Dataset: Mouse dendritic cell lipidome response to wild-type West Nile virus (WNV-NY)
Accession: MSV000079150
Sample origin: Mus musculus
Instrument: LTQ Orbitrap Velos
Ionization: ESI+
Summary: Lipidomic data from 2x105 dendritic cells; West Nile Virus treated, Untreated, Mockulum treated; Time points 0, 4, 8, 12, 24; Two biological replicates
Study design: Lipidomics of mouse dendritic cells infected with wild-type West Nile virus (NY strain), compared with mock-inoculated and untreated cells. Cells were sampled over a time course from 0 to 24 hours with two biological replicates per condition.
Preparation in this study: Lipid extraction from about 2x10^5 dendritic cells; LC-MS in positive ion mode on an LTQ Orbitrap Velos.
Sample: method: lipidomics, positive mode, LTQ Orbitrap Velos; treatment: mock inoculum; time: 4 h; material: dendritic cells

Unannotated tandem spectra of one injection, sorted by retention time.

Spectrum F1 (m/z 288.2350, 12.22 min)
(271.1980 1000)
(270.1751 223)
(106.1383 217)
(178.1122 72)
(176.1878 47)
(88.0554 45)
(229.0758 44)

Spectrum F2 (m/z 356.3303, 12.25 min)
(338.2141 1000)
(339.1788 748)
(296.0952 530)
(326.0914 362)
(324.2856 359)
(274.2182 337)
(297.1627 322)
(311.2676 299)
(310.2949 298)
(238.2389 256)
(321.2415 185)
(298.2511 180)
(269.0746 179)
(293.2003 158)
(292.2167 156)
(268.1230 151)
(266.9764 145)
(255.1111 136)
(322.2079 127)
(340.1643 115)
(334.7338 115)
(312.1852 87)

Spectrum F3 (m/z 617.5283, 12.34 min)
(599.3948 1000)
(320.2747 905)
(585.2392 858)
(586.2381 471)
(600.3740 434)
(557.2802 273)
(581.5010 218)
(555.3130 203)
(545.8121 199)
(499.2744 178)
(418.0669 174)
(400.3591 164)
(487.1783 153)
(321.2737 145)
(533.2234 140)
(556.2363 135)
(399.2351 122)
(609.6074 121)
(597.6010 118)
(188.1494 116)
(540.8726 113)
(562.1833 113)

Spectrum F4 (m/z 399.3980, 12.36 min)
(200.1560 1000)
(299.1063 490)
(381.2457 121)
(199.0836 95)
(255.1730 75)

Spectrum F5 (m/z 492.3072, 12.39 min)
(447.2096 1000)
(195.0375 283)
(184.0748 146)
(391.1464 119)
(353.1898 116)
(228.2336 99)
(364.2595 63)
(100.0324 61)
(453.6967 60)
(343.8560 58)
(375.1806 50)
(119.8803 50)
(222.0980 46)

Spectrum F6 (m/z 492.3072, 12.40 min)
(194.9716 1000)
(447.1277 891)
(474.4068 264)
(475.3493 117)
(429.2901 86)
(484.1501 79)
(432.3484 74)
(393.9116 61)
(483.2681 60)
(448.0829 52)
(282.3264 46)
(286.0657 42)

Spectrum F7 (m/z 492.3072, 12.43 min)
(195.0338 1000)
(447.2129 732)
(474.3736 275)
(475.2593 211)
(457.2190 101)
(286.1495 73)
(228.2223 65)
(282.3368 59)
(448.0822 55)
(455.2607 53)
(484.1969 47)
(431.9496 46)
(293.0414 41)

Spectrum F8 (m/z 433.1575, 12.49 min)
(377.0795 1000)
(320.9841 677)
(279.0540 349)
(322.8983 232)
(244.9452 151)
(222.9801 128)
(215.1536 126)
(335.1185 96)
(415.3277 49)
(416.3493 42)

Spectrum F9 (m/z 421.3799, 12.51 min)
(222.1261 1000)
(393.0802 406)
(403.2155 320)
(389.0885 131)
(404.2759 126)
(394.1815 125)
(365.1393 79)
(375.3019 78)
(376.3339 73)
(344.2705 55)
(413.0405 42)

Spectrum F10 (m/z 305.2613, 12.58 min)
(287.1343 1000)
(151.1363 378)
(288.2576 248)
(259.2319 195)
(269.1228 129)
(249.1075 124)
(273.1306 118)
(243.1778 99)
(245.2350 88)
(235.2285 77)
(277.1341 72)
(133.1166 70)
(161.1433 68)
(207.1301 59)
(141.1512 56)
(223.2240 49)
(179.1003 48)
(263.2605 48)
(203.2149 44)
(269.8982 42)

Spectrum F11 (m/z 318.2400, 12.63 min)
(301.1139 1000)
(258.1143 989)
(300.1556 545)
(282.1767 194)
(160.0538 144)
(206.1701 118)
(187.9342 106)
(219.1261 90)
(170.0500 78)
(283.0980 76)
(216.0502 73)
(260.1713 67)
(273.2706 64)
(163.1727 61)
(191.1692 56)
(238.1925 48)
(171.9881 47)
(174.0598 46)
(208.8796 46)
(201.1718 45)
(309.2112 45)
(142.9771 44)

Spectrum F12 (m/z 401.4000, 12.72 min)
(383.2939 1000)
(201.2015 383)
(299.1225 367)
(200.1114 318)
(345.2417 312)
(243.0926 274)
(384.2893 234)
(355.4151 231)
(202.1581 203)
(344.1726 154)
(301.1866 109)
(359.1389 95)
(365.3107 90)
(324.3339 90)
(261.2332 86)
(205.1641 86)
(366.2589 82)
(327.1708 81)
(331.1890 81)
(357.3273 80)
(339.2715 79)
(309.1466 79)

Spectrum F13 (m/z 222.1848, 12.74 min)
(222.1843 1000)
(166.0593 234)
(180.1113 221)
(165.0559 123)
(179.1080 54)
(190.1233 28)
(194.1252 20)
(200.1984 18)
(206.9757 18)
(177.2163 15)
(142.9958 15)
(196.1984 15)
(129.0114 14)
(188.9645 13)

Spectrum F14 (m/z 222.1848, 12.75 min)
(166.0722 1000)
(165.0605 671)
(204.0768 485)
(180.1153 125)
(207.1160 55)
(137.1139 50)
(134.1165 44)

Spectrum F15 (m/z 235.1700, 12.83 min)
(179.1010 1000)
(217.1543 964)
(193.0694 254)
(151.1108 73)
(217.9912 56)
(135.1788 50)

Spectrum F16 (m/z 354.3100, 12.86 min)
(103.0355 1000)
(337.2521 677)
(336.1850 567)
(282.2283 432)
(175.0137 421)
(267.0464 285)
(318.2174 274)
(309.3522 220)
(281.2456 115)
(319.1781 84)
(280.0808 66)
(291.1417 65)
(328.0376 57)
(299.0342 56)
(285.0033 51)
(222.1327 47)
(256.0800 47)
(321.1858 43)
(253.2117 41)
(339.3588 40)

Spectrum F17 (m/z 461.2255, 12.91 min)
(405.1393 1000)
(353.2031 989)
(405.7707 44)

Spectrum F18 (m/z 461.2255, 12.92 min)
(353.1662 1000)
(405.1458 925)

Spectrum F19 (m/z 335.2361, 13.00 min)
(317.1975 1000)
(279.2094 324)
(318.2787 291)
(277.2513 251)
(303.1754 171)
(195.2220 160)
(221.1390 151)
(223.1397 150)
(275.2474 123)
(243.2714 113)
(299.2811 103)
(263.2893 100)
(271.2811 92)
(247.0904 90)
(205.1133 87)
(290.3069 83)
(289.2453 71)
(280.0975 71)
(251.2061 70)
(305.2253 61)
(319.1280 47)
(259.1066 43)

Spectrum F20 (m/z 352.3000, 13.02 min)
(335.3663 1000)
(165.0319 752)
(334.2643 457)
(294.2570 192)
(296.1405 120)
(317.2781 81)
(316.2626 74)
(262.3078 59)
(101.0212 55)
(289.1921 53)
(324.1505 51)
(133.0981 50)
(309.1403 49)
(267.8401 45)
(293.1030 45)
(223.1898 44)
(227.1437 44)

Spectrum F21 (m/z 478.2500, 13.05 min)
(422.1849 1000)
(460.2385 660)
(461.2846 451)
(394.2269 390)
(421.2477 373)
(433.2597 332)
(469.3850 173)
(195.0462 166)
(393.0922 142)
(420.3650 99)
(359.1987 96)
(457.3637 91)
(336.2740 86)
(400.7772 83)
(449.0013 83)
(435.1653 77)
(470.2452 75)
(362.9796 65)
(434.1084 64)
(279.0837 64)
(223.0541 63)
(464.3510 62)

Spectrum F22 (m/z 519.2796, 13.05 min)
(461.2248 1000)
(353.1897 347)
(165.0326 124)
(405.1618 123)
(395.1034 73)
(451.1673 47)

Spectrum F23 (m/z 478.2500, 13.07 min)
(422.0314 1000)
(461.2682 680)
(460.2033 359)
(450.1490 331)
(393.1544 191)
(433.5265 176)
(470.3961 153)
(404.0826 139)
(394.1517 130)
(424.9462 126)
(418.1119 124)
(446.1837 121)
(443.3867 115)
(309.0277 97)
(235.2195 91)
(415.4955 90)
(224.1480 87)
(278.1531 77)
(281.3060 76)
(427.0551 72)
(202.2261 69)
(221.1787 69)

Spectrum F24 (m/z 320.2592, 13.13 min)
(303.2709 1000)
(302.3329 461)
(208.2243 261)
(260.1375 84)
(275.1978 80)
(292.2929 67)
(248.1805 58)
(197.1981 58)
(267.2080 56)
(140.0998 55)
(264.0989 54)
(256.9931 48)
(187.2328 46)
(223.1137 46)
(279.8387 42)
(147.0250 42)
(241.1003 41)
(131.0559 40)

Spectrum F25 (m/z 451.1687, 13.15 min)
(395.1083 1000)
(387.1898 657)
(433.1748 567)
(331.1666 57)

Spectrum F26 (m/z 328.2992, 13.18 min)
(98.9851 1000)
(234.0414 227)
(312.2349 135)
(252.0532 105)
(154.0742 104)
(230.1062 92)
(233.0382 86)
(251.0493 75)
(174.9951 64)
(153.0736 52)
(187.8596 49)
(206.0691 47)
(127.9548 44)
(244.2934 44)

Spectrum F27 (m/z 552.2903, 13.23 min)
(451.1684 1000)
(395.1052 196)
(387.1965 149)
(433.1579 102)

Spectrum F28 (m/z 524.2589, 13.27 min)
(451.2014 1000)
(507.2980 881)
(506.1992 399)
(482.2261 257)
(492.2151 174)
(469.0561 159)
(515.3895 130)
(505.4403 112)
(465.5292 104)
(499.6012 99)
(321.2657 69)
(502.7501 69)
(466.3256 63)
(299.2899 57)
(393.3690 56)
(461.2076 55)
(349.3567 47)
(273.0541 44)
(446.5463 42)
(518.8398 41)

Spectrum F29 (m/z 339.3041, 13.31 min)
(294.1836 1000)
(321.1352 450)
(267.1525 130)
(275.0312 112)
(279.2047 85)
(322.2108 83)
(283.0849 56)
(307.1908 55)
(293.1658 54)
(251.1861 41)

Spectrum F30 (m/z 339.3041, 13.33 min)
(294.2010 1000)
(321.1575 424)
(307.3201 123)
(275.0898 121)
(322.1650 106)
(267.1474 70)
(279.1519 55)
(283.1573 53)
(293.3189 53)

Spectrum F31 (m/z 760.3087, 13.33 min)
(760.3071 1000)
(314.3075 901)
(184.0747 157)

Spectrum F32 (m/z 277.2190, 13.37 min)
(259.1805 1000)
(241.1861 561)
(149.1137 359)
(135.1399 301)
(221.1432 264)
(163.1351 244)
(231.1587 203)
(161.0935 177)
(207.1194 161)
(195.1826 161)
(175.1690 142)
(235.2554 133)
(260.2430 117)
(165.0892 107)
(181.1703 104)
(217.2076 101)
(121.0998 83)
(177.1837 79)
(137.1020 74)
(179.1826 72)
(167.1677 69)
(203.1752 67)

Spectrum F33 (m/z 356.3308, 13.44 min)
(318.2426 1000)
(286.0116 284)
(108.0450 157)
(287.0083 73)
(320.2478 66)
(285.0105 64)

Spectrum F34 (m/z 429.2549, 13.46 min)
(98.9850 1000)
(359.0311 593)
(208.9547 354)
(341.0204 210)
(149.0459 157)
(233.1565 82)
(383.2958 79)
(167.0566 71)
(411.2906 55)

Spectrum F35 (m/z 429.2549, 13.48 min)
(341.0501 1000)
(411.3408 956)
(383.3210 592)
(318.9077 502)
(429.2571 194)
(373.2151 174)
(384.2202 154)
(359.1831 125)
(401.3564 124)
(393.3675 84)
(257.2489 80)
(412.2197 73)
(352.4312 61)
(233.2094 60)
(421.3512 55)
(371.3945 53)
(365.2139 52)
(229.2380 49)
(369.3099 47)
(243.2650 47)
(319.9936 45)
(387.2564 43)

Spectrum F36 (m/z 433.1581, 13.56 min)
(377.1002 1000)
(321.0092 496)
(279.0785 299)
(244.9862 151)
(322.9799 106)
(223.0394 92)
(215.1013 78)
(415.1623 56)
(416.1782 53)
(378.0169 50)
(335.3102 45)

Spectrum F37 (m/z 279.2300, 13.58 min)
(261.1596 1000)
(243.1632 355)
(165.1090 193)
(163.0994 158)
(262.1524 100)
(147.0792 82)
(233.1890 70)
(223.1486 53)
(123.0597 51)
(137.0513 51)
(149.1117 50)
(181.1201 49)
(95.1008 45)

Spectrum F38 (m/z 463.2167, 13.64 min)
(417.3964 1000)
(445.2538 867)
(407.2073 453)
(446.2587 315)
(340.7890 182)
(381.3521 180)
(419.3614 177)
(431.2814 147)
(454.9739 145)
(397.2389 129)
(418.3689 128)
(435.8718 117)
(267.1617 112)
(427.5118 88)
(428.4736 86)
(317.2726 85)
(433.7346 82)
(320.3192 79)
(263.9606 79)
(405.0526 71)
(395.1576 65)
(105.0946 61)

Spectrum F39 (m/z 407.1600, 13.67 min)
(351.0967 1000)
(295.0336 537)
(175.0169 267)
(121.0240 109)
(231.0801 67)
(227.0489 50)

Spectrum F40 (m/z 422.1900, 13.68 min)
(405.2364 1000)
(404.1438 246)
(377.4369 106)
(412.6706 60)
(386.3049 59)
(293.1926 54)
(359.3192 53)
(324.3579 49)

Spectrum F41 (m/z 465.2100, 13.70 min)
(447.1845 1000)
(405.1918 719)
(409.1075 579)
(259.0233 538)
(436.3039 532)
(448.1939 406)
(421.4409 319)
(387.3000 307)
(411.4933 275)
(407.1670 203)
(213.0703 157)
(419.4095 152)
(325.1340 125)
(375.4209 122)
(435.1548 118)
(373.4252 115)
(391.3732 114)
(395.1877 104)
(233.1601 103)
(403.1558 102)
(342.2999 99)
(409.8391 99)

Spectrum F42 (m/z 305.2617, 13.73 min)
(287.1967 1000)
(151.0617 422)
(288.2096 355)
(133.0438 134)
(179.0945 92)
(269.1945 79)
(249.1508 71)
(259.2376 69)
(231.1450 67)
(243.2272 60)
(270.1673 60)
(277.2574 56)
(263.2068 54)
(245.1755 52)
(149.1053 51)
(261.0931 42)

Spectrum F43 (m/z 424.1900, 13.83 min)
(407.1913 1000)
(406.2831 672)
(369.3747 195)
(364.4135 140)
(365.3401 137)
(379.3154 111)
(370.4120 110)
(408.3033 101)
(100.9626 88)
(351.3379 74)
(393.3015 72)
(339.9776 71)
(275.0216 63)
(316.0387 60)
(280.9656 59)
(389.3878 59)
(339.0171 53)
(401.9475 53)
(414.7622 52)
(331.3787 48)
(317.2675 47)
(180.2327 46)

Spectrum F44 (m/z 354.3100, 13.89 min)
(318.2174 1000)
(103.1050 178)
(175.1072 126)
(336.3608 115)
(267.0559 84)
(337.3321 71)
(282.1785 47)
(319.2584 40)

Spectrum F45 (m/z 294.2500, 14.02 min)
(277.2323 1000)
(276.2447 817)
(170.1181 286)
(259.2167 221)
(234.1778 119)
(210.1950 93)
(241.1834 70)
(224.2016 47)

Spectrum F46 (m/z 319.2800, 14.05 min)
(301.2045 1000)
(277.1793 168)
(283.3523 147)
(189.0843 135)
(287.2283 131)
(291.2331 131)
(275.1013 118)
(259.1718 114)
(262.1329 111)
(209.0493 106)
(195.1142 102)
(261.2482 96)
(265.1170 81)
(263.2529 71)
(194.0188 69)
(231.2527 59)
(243.2232 44)
(290.2017 42)

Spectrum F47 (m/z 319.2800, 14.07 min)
(301.1761 1000)
(235.0486 209)
(287.1994 182)
(302.2219 127)
(245.1811 119)
(290.9868 111)
(273.1254 93)
(249.0167 88)
(207.0881 85)
(217.1335 76)
(227.1230 68)
(289.3443 58)
(190.9549 53)
(223.2180 53)
(283.2896 53)
(261.1055 50)
(160.0948 45)
(109.1478 42)
(231.0972 41)

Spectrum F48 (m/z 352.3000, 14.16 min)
(316.2262 1000)
(324.1290 482)
(253.7742 476)
(158.0874 472)
(302.2348 463)
(160.9043 420)

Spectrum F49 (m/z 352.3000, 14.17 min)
(335.2872 1000)
(294.2691 886)
(320.2237 869)
(334.3712 779)
(292.1171 213)
(316.2685 212)
(296.1310 197)
(307.1788 160)
(289.2456 144)
(279.2340 101)
(223.2175 98)
(280.1996 95)
(322.3963 94)
(297.0561 85)
(311.1716 82)
(293.2641 80)
(306.2354 78)
(141.1478 76)
(281.0151 69)
(183.1388 65)
(287.2469 60)
(294.8798 52)

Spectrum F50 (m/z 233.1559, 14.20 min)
(215.1885 1000)
(177.1502 220)
(123.1185 152)
(191.1478 145)
(205.2015 127)
(189.1495 95)
(111.1441 90)
(139.0833 78)
(190.1691 76)
(121.1329 50)
(97.1228 48)
(159.1238 42)
(216.2332 42)

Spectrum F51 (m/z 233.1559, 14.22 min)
(215.1010 1000)
(205.2522 434)
(191.2321 406)
(135.1245 339)
(215.9652 227)
(177.2095 187)
(175.1844 144)
(189.1798 143)
(187.0922 93)
(197.2185 85)
(109.1376 77)
(121.1001 76)
(137.1338 74)
(201.1187 59)
(159.1678 57)
(84.9630 54)
(139.0759 51)
(163.1710 40)

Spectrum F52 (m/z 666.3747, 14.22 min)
(621.3149 1000)
(509.1887 412)
(565.2514 156)
(335.1799 106)
(279.1169 94)
(271.2079 72)
(433.1557 60)
(453.1259 59)

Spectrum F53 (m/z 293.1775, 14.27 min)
(237.0689 1000)
(275.1043 339)
(233.1240 206)
(265.1554 101)
(219.0651 78)
(247.1891 74)
(201.1081 49)
(211.0961 47)
(257.1263 43)
(229.1601 41)

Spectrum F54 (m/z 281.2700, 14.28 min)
(264.2115 1000)
(246.2020 452)
(263.2649 103)

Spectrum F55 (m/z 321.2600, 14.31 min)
(303.2641 1000)
(289.2368 291)
(304.2449 215)
(285.2319 139)
(189.2149 125)
(293.1891 111)
(265.1306 81)
(249.2657 78)
(261.2629 66)
(205.1457 52)
(275.3366 47)
(227.1298 44)
(149.1106 43)
(191.1017 41)

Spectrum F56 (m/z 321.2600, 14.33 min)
(303.1510 1000)
(285.2758 243)
(289.1839 214)
(189.0882 147)
(293.2152 136)
(304.1754 120)
(265.1521 102)
(223.2069 93)
(275.1927 73)
(267.2979 51)
(249.2168 50)
(233.1523 41)

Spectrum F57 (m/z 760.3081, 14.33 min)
(760.3073 1000)
(314.3075 842)
(184.0746 105)
(508.0231 40)

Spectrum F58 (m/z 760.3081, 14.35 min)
(760.3042 1000)
(314.3030 160)
(507.9763 31)
(743.3441 26)
(184.0488 22)
(315.3261 18)
(281.0425 15)
(505.1318 14)
(728.3599 13)
(745.1212 13)
(741.7765 12)
(747.1946 8)
(520.2360 8)
(550.0881 8)
(564.0912 8)
(742.4308 7)
(675.5292 7)

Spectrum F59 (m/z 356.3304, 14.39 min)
(338.2605 1000)
(284.2016 893)
(318.1429 383)
(283.2664 325)
(238.2016 189)
(292.1738 67)
(320.2224 64)
(339.3151 63)
(237.1218 58)
(220.2126 50)

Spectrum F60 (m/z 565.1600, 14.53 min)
(509.1494 1000)
(309.2868 284)
(281.3311 272)
(327.2939 135)
(116.9817 124)
(547.5754 105)
(299.2610 100)
(282.2319 79)
(310.2783 55)
(453.1328 49)
